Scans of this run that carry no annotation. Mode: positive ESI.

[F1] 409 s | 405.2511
strong (>30%): 403.2283 387.2151 361.2460 357.1477 343.2552 341.1712 338.2323 335.3435 322.2253 321.0082 317.2080 299.0347 295.1136 293.2462 285.2777 278.1687 271.1330 260.1590 251.1877 250.1730 242.9691 240.8733 239.0767 221.1151 220.9346 216.1415 192.1279 191.0782 173.0864 164.9310 137.0922 134.0724 133.0683 129.0524 123.0771 94.0237

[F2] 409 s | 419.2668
strong (>30%): 417.2917 415.2910 403.2758 387.1642 386.8979 380.8690 377.2110 361.2254 354.2423 347.1863 333.1639 317.7074 309.2219 307.2545 304.7164 302.8847 295.1991 293.1361 285.1096 274.1368 271.1461 253.1410 249.1760 249.1069 225.0481 218.8921 206.1383 191.1030 176.9703 166.0448 147.0427 142.0587 128.0594 109.8635 101.0439 77.0713

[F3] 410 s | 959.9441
strong (>30%): 957.9847 956.5739 877.3777 872.0621 869.6187 864.8593 851.9542 850.9147 849.5972 789.3652 784.1676 729.1316 718.4596 638.6796 635.3239 627.8459 611.0726 565.3384 562.8330 551.3049 541.3215 529.3345 496.3802 482.3481 474.6549 463.2889 419.1695 407.2946 391.2635 390.2917 291.2182 291.1910 284.2868 207.1826 153.0473 104.1078

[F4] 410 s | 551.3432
strong (>30%): 549.3896 548.3903 548.3506 510.9778 505.3066 455.1806 440.8279 435.2999 435.2542 405.1845 380.8106 379.1500 343.1445 334.9717 323.1835 313.0275 310.1640 307.1393 298.9107 292.0918 282.9895 271.1297 269.0982 257.1021 250.1729 239.2388 237.1224 227.0500 223.1322 218.9362 196.1239 185.0759 184.0754 178.0894 155.0507 104.1078

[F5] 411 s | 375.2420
strong (>30%): 375.2465 373.2128 352.1885 342.0466 330.8897 319.3840 315.2570 313.2494 289.2621 269.1472 263.2016 261.1133 248.1590 247.1285 237.0856 205.0766 177.0497 175.1059 133.1016 107.0857 95.0842
medium (5-30%): 373.2589 359.2571 359.1477 354.8868 329.2480 289.1669 263.0660 259.1743 255.2321 234.9330 231.0291 229.1181 228.1851 222.9182 109.0991

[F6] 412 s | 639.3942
strong (>30%): 637.4025 637.2568 598.7756 581.2601 580.2720 573.3074 566.5790 549.3905 523.4983 518.3559 441.2584 420.9930 403.2676 366.1331 361.2631 352.8200 339.1777 335.2049 333.1346 330.9476 320.2169 307.1428 291.1265 286.3005 257.1499 257.0255 256.2984 245.1114 222.9805 195.1411 165.0486 137.0548 134.0931 119.0824 107.9649 93.0208

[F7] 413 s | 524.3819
strong (>30%): 236.1463
medium (5-30%): 521.3196 507.3906 504.3545 469.0735 443.2428 442.9830 390.2527 377.2768 377.1493 371.1779 370.8750 365.3265 362.4447 339.2366 337.1722 297.1310 286.3176 279.1490 277.0744 270.3189 267.1234 261.1714 243.0437 237.1501 228.1161 217.1582 200.1077 199.0027 195.0968 180.0178 179.0923 178.0948 159.9541 135.0537 115.0705

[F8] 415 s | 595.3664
strong (>30%): 592.4042 592.3594 576.8541 552.3292 542.4940 537.8126 529.2340 513.6901 495.3477 490.3282 481.1426 471.5511 457.1958 437.1874 428.8501 419.1859 416.8339 412.7963 407.3109 392.2249 380.8807 357.2380 321.2044 316.9593 316.2014 313.1685 270.3182 258.1117 238.2486 232.9451 207.0968 191.1497 163.1110 151.1572 135.0514 119.0977

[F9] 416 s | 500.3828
strong (>30%): 482.3833 271.3165 237.1511 236.1490
medium (5-30%): 482.2607 415.1773 376.7587 363.3506 357.3658 347.1120 345.2788 339.2693 331.2250 308.1482 304.1572 290.9262 286.3578 274.9645 270.3161 261.0779 252.1665 242.2002 235.1313 209.1181 195.0911 185.1165 171.1149 165.0920 162.1109 159.1143 153.0620 147.1223 133.0878 111.1082 111.0811 100.0240

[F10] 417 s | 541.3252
strong (>30%): 512.1797 507.5058 500.2367 498.4886 488.4962 482.8291 480.4877 452.4965 452.0013 451.6713 451.4904 442.4871 432.4806 424.9841 424.4777 418.2286 403.0958 395.9903 395.4767 386.9754 371.1738 349.2364 311.1428 307.2754 301.1412 271.3263 270.3183 209.0403 198.9773 182.9618 179.0682 177.1663 165.0895 124.1281 123.1212 104.1046

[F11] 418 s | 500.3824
strong (>30%): 482.3830 236.1501
medium (5-30%): 484.1989 441.3336 438.3990 434.0591 386.2247 379.1655 376.8359 340.3003 339.2969 339.2730 291.2320 271.1591 261.1454 256.3048 255.0096 252.9636 240.1509 238.1622 237.1512 235.1496 221.1475 213.0247 204.1171 185.2167 179.1002 177.1159 177.0894 169.9713 163.1389 149.1318 144.1003 129.0659 109.1053 104.1119

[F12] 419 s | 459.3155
strong (>30%): 457.3827 457.3018 457.2209 429.2125 420.1764 415.2786 402.2689 391.2870 359.2117 355.3029 347.2565 319.1456 317.1716 315.1791 310.3427 292.2311 289.2446 270.3206 261.1518 256.9073 251.1213 251.0488 218.0534 216.8589 215.0863 208.0687 204.1853 193.0835 186.0003 181.0954 178.0362 169.0487 165.0908 137.1270 122.0722 93.0688

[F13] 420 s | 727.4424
strong (>30%): 717.2167 708.4539 693.2262 689.7247 666.9373 666.2590 655.2386 649.2861 647.2186 614.6200 611.9238 591.7196 584.0032 576.1749 551.2252 548.7525 545.7063 539.1885 531.2960 521.8190 510.2444 483.2314 471.2006 456.1363 448.8625 444.2234 424.2170 403.3035 403.2115 401.2635 383.1795 363.2329 360.8470 349.1816 335.2354 335.1282

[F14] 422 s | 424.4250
strong (>30%): 314.8542 140.1438
medium (5-30%): 422.3581 422.3090 404.3115 363.8592 355.2168 349.3666 349.2066 347.8164 345.1753 334.1744 331.2156 322.3146 321.1614 296.1436 285.1499 276.9086 270.0721 268.1066 264.2715 255.1558 248.9184 238.2577 237.0090 218.1329 217.1639 217.1140 216.1473 202.0041 189.1653 133.0648 124.1082 121.0956 112.9981 109.0991

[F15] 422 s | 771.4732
strong (>30%): 737.2912 733.2165 692.0269 662.8728 647.0872 640.7385 636.7696 614.8818 613.2690 607.5205 594.9099 577.2841 569.6295 541.7708 530.4753 517.0562 506.8066 494.2229 491.1790 488.4830 468.8620 464.8668 419.1795 392.2484 379.1268 378.2127 376.2588 355.8135 331.2555 322.1645 288.9232 259.0237 236.9017 211.2418 189.0284 133.0901

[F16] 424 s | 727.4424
strong (>30%): 719.1374 683.4095 665.1398 654.5667 624.1708 615.4003 580.0421 552.7032 542.7859 524.1134 464.7596 449.3943 449.2487 447.3797 442.2332 429.1179 419.1771 395.2105 393.2306 384.1778 350.1893 349.1844 336.1275 335.2050 335.1102 333.2110 301.1422 286.3107 275.2290 226.9540 201.1112 163.0678 162.0654 157.0997 123.0417 117.0947

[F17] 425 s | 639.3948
strong (>30%): 637.4730 636.4080 633.7496 611.9586 549.3719 540.4004 511.3828 467.2903 438.8410 422.8450 419.1980 411.1035 388.2849 377.2920 363.2444 363.1454 362.2323 359.2232 333.2037 329.1180 317.2037 307.2789 301.1356 282.1364 279.0490 273.1588 271.3217 270.3187 247.2036 221.1239 213.0508 193.9474 136.0849 123.0812 97.0075 93.0688

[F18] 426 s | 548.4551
strong (>30%): 270.3163 236.1475
medium (5-30%): 533.4209 533.3924 532.4324 532.3978 500.7933 495.9412 475.2101 403.2236 386.4672 377.2031 373.7089 371.1546 370.0625 314.1518 292.2321 272.9582 271.3225 269.1472 253.1377 249.1791 243.0655 230.0831 218.1387 191.0630 185.0759 177.1133 165.0920 149.0247 131.9742 128.9574 124.9188 123.0792 121.1044 115.9667

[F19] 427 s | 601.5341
strong (>30%): 334.2340 332.2389
medium (5-30%): 585.4232 565.2958 548.3273 493.4577 490.3103 472.0134 460.3674 412.1210 398.9028 365.1512 363.2621 349.2177 335.2384 331.1938 330.2130 325.2370 321.1649 319.2381 301.1404 291.1502 289.1804 283.2138 278.1785 271.3197 270.3371 270.3127 245.1051 234.1252 218.1299 188.0473 145.0917 133.0901 120.0858 116.0696

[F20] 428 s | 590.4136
strong (>30%): 590.4116 588.3257 554.2997 508.9415 476.7993 442.9490 420.8907 419.2997 405.2725 397.0127 393.2422 387.2892 383.2302 365.1644 349.1715 307.1497 305.1402 295.1954 291.2336 286.2903 283.0865 270.3141 265.1160 263.1231 247.2047 225.1584 209.1554 209.1151 191.1138 169.1030 165.0874 163.0717 151.1008 133.0877 131.0709 121.0615

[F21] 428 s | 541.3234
strong (>30%): 539.3781 505.3109 480.9982 480.4658 462.0386 451.9969 451.4971 445.2979 442.9841 442.4944 434.0423 416.8091 413.9614 398.0008 395.9897 395.4834 377.9610 371.1643 368.9682 355.9673 343.7788 340.8181 330.9728 321.2255 301.1392 291.2453 287.1565 271.3209 270.3219 267.1199 262.0693 256.9967 222.9389 200.1047 169.0901 104.1078

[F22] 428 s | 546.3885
strong (>30%): 543.3393 501.2788 455.1167 428.9322 397.8499 379.0801 363.2974 349.1172 341.3290 335.2681 335.1720 292.2448 291.2314 270.3125 255.9607 247.2014 236.1416 235.9743 209.1193 179.1028 178.1133 165.0894
medium (5-30%): 387.2775 368.9605 349.1696 319.2025 309.2812 301.1826 284.3269 271.3131 269.0361 247.2380 213.2454 133.0933 119.0498 97.8916

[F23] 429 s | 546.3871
strong (>30%): 371.2542 353.9424 319.1650 291.2292 259.1774 247.2010 236.1487 177.1096 144.0722 133.0873 133.0707
medium (5-30%): 532.3203 493.2454 488.3466 486.8434 475.2361 475.2013 462.3553 451.9927 419.1530 361.4182 359.2042 357.2077 349.1805 335.1830 320.1939 315.1509 271.1558 270.3254 246.9501 241.1265 209.1295 179.1081 165.0920 147.0780 121.0715

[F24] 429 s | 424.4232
strong (>30%): 140.1428
medium (5-30%): 421.7487 410.4539 398.2670 387.2501 384.1581 383.1679 382.1789 372.8744 352.3192 350.3419 349.3367 324.3294 313.2810 313.1647 292.8508 279.1520 251.0961 214.1183 211.1405 201.0462 195.0661 173.0077 165.1687 155.0036 151.0446 142.1505 141.1471 139.9617 137.0967 135.0027 130.0037 125.0234 113.0933 109.0926 103.0524

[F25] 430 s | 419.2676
strong (>30%): 417.2727 333.1630 294.1328 293.1358 275.1261 171.0601 155.0680 142.0589
medium (5-30%): 389.3680 389.2541 381.2300 377.2455 361.2403 347.2676 334.1757 295.1518 293.1778 291.9250 287.3116 259.8058 252.0747 244.0654 237.8154 226.1690 220.1009 199.0952 192.2408 173.0182 167.0027 165.1585 140.1407 136.9290 127.0337 123.0395 115.0404 112.0501

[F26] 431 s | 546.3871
strong (>30%): 543.3237 532.3896 531.7549 511.3961 505.2795 504.2555 485.1146 444.3240 412.8930 409.1886 388.6692 373.2588 353.1714 350.8263 323.1154 311.1216 292.9666 290.1458 278.9392 267.1654 265.2559 259.1421 256.9998 255.9416 247.8799 247.2442 247.2035 247.1065 236.1506 205.0366 193.0752 165.0931 144.1008 117.0882 115.0789 52.8941

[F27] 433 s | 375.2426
strong (>30%): 356.8842 317.1717 316.1870 315.1650 313.2123 293.2290 291.1774 289.1364 288.9164 286.1691 285.2238 279.1221 273.1982 272.1235 269.2647 258.8891 257.1435 250.1057 249.1144 248.7205 248.0931 232.0982 226.8970 215.0134 204.0631 200.1075 187.1449 187.1041 185.1327 175.1435 173.1334 171.0706 159.9942 155.0829 153.0915 133.1015

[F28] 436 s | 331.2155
strong (>30%): 329.1866 316.9910 300.1438 295.9586 283.0196 278.0988 263.0982 249.1068 247.2067 233.0635 228.0197 225.9595 225.0509 223.1262 217.0876 205.1392 203.1032 191.0616 189.0475 187.0823 184.1104 161.0685 158.9737 147.0764 132.1045 124.0261 113.9628 113.0975
medium (5-30%): 301.3623 268.1554 255.2734 110.1034

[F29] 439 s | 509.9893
strong (>30%): 508.3465 507.3665 507.3237 507.2623 493.1969 477.8866 464.0432 459.4028 447.5101 440.0259 437.2455 417.8502 415.4653 407.2986 407.2625 407.0858 405.8739 396.8741 393.1477 377.1876 349.2475 349.1793 333.6616 314.1977 311.1533 307.2265 299.2411 296.9764 203.1486 184.0700 177.1159 139.1529 139.0801 124.9989 117.0861 104.1062

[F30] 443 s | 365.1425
strong (>30%): 365.1471 363.2126 347.1747 327.0735 324.3185 324.2289 309.1690 307.2193 305.2131 305.1429 275.1293 261.1742 261.1131 255.1111 249.1192 233.1423 232.0192 219.1039 205.1163 190.9982 187.1475 179.1400 155.8024 147.0690 125.0255 124.1214 123.0372 109.0990
medium (5-30%): 363.3048 289.1497 266.8596 232.9296 199.0614 125.0945 125.0767 124.0061

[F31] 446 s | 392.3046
strong (>30%): 390.3051 373.1972 369.1517 363.2442 357.2038 343.1933 337.0913 333.1998 331.3169 305.2028 265.0679 264.9221 263.1756 262.1793 248.9465 223.1291 206.1618 201.0377 197.8866 191.0670 171.9412 164.1088 159.1117 159.0188 156.0883 151.0739 150.0266 149.0244 134.0930 124.0460 123.0946 121.0254 110.0658 94.0294 91.0540 62.9029

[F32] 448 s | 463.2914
strong (>30%): 461.3222 455.1930 412.2784 373.0241 371.2541 370.1887 369.8671 368.9222 356.8992 351.3222 350.1830 349.1722 345.2010 344.2069 343.1959 336.0871 324.8242 321.9571 315.8649 312.1510 309.1796 309.1306 283.1869 237.1130 225.0568 215.1096 207.1304 207.0708 165.1201 151.1570 137.1037 135.1183 123.1167 120.0530 105.0012 97.0702

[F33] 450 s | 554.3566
strong (>30%): 552.4258 552.3604 551.3839 551.2645 532.5077 528.9998 528.4827 510.3477 497.1827 471.9785 449.0184 441.2288 435.8187 427.2394 417.2642 415.1811 413.1922 374.2937 373.8087 324.2361 315.2638 311.2162 308.1500 305.2201 291.1738 277.1767 267.2434 261.1034 253.1407 234.1737 226.9598 214.1211 166.1293 157.0995 117.0925 113.0594

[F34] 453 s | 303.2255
strong (>30%): 283.1165 267.2044 263.9090 261.9210 246.2187 245.1081 243.0464 236.1118 221.0823 219.1393 219.1186 217.1139 211.0942 208.0945 207.1338 200.0849 191.1440 190.9789 189.8748 175.1426 173.1307 164.1114 162.9304 151.9288 145.1012 137.1340 137.0174 134.0907 133.1004 131.0861 129.0477 127.0769 124.1125 121.1042 119.0873 107.0835

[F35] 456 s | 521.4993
strong (>30%): 519.3177 518.3650 500.9220 483.2354 464.3429 457.1994 456.9356 455.2820 437.3199 437.2492 424.9714 418.1672 416.2523 413.3458 406.3628 388.6768 369.0329 353.2946 351.1766 343.1810 322.1963 303.2016 299.1513 298.3428 295.1952 284.1556 275.1259 258.1848 249.1788 247.1470 223.1349 220.8692 219.1402 207.1108 164.9258 95.0861

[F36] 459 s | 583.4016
strong (>30%): 581.4468 580.4105 556.3256 427.8402 389.2460 349.2174 331.2588 316.2222 298.3360 292.1630 280.2103 275.1656 259.1432 253.1928 239.1462 233.1362 224.1171 209.1398 209.0776 192.0945 186.1414 175.1508 165.1405 163.1210 159.1141 157.1000 157.0621 145.1084 135.1147 133.1106 133.0624 131.1066 124.0837 121.1018 119.0859 95.0868

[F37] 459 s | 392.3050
strong (>30%): 390.2598 345.2082 288.3582 283.0863 278.2015 277.1943 276.1913 275.1523 267.1490 262.1790 157.0995 149.0963 149.0251 133.1129 125.0945
medium (5-30%): 389.2381 373.1893 334.3159 328.1326 278.1517 274.0837 268.1584 256.9486 240.9625 239.1277 234.2590 223.1587 221.0497 181.0819 156.0559 150.0919 145.0652 143.1061 139.0753 136.0685 103.9676

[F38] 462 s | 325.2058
strong (>30%): 303.1893 285.1295 284.2899 280.8638 267.1556 258.1082 244.9305 233.1029 213.0885 211.0682 210.1323 200.9107 195.0993 192.9507 173.1334 169.0538 161.1316 142.0628 135.0420 126.0648 124.9899 121.0999 119.0845 116.8923
medium (5-30%): 323.3643 322.3394 282.3234 259.1197 187.0087 166.0293 146.1076

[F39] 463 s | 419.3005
strong (>30%): 417.3415 417.3006 417.2251 385.2628 373.3048 364.3489 358.1712 350.1853 344.3251 333.1199 332.2885 332.1144 322.3036 309.1306 306.8392 305.1054 291.1603 286.3104 280.1838 277.1768 275.0006 274.8884 262.8689 253.9172 241.0615 197.0642 188.8778 181.1516 180.0629 164.9181 154.9565 150.0920 149.0210 123.1167 122.0326 106.1198

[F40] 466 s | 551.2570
strong (>30%): 549.3490 549.2936 549.2587 533.2496 521.2631 477.2730 476.2170 475.5440 471.1833 460.2690 406.2707 402.3407 400.3470 375.1954 356.1175 346.2039 326.1492 325.1614 311.1496 307.2089 288.9231 273.2607 270.0327 269.0426 252.1569 235.2380 211.1520 207.0966 198.1106 193.0834 185.0216 165.1227 161.1366 139.0754 117.9599 111.0467

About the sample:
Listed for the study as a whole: Acropora, Porites
MS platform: maXis
Sample: setting: Malden island; transect sample: C; material: coral or algae tissue disc; method: maXis qTOF positive mode; extract: 70% methanol
Project: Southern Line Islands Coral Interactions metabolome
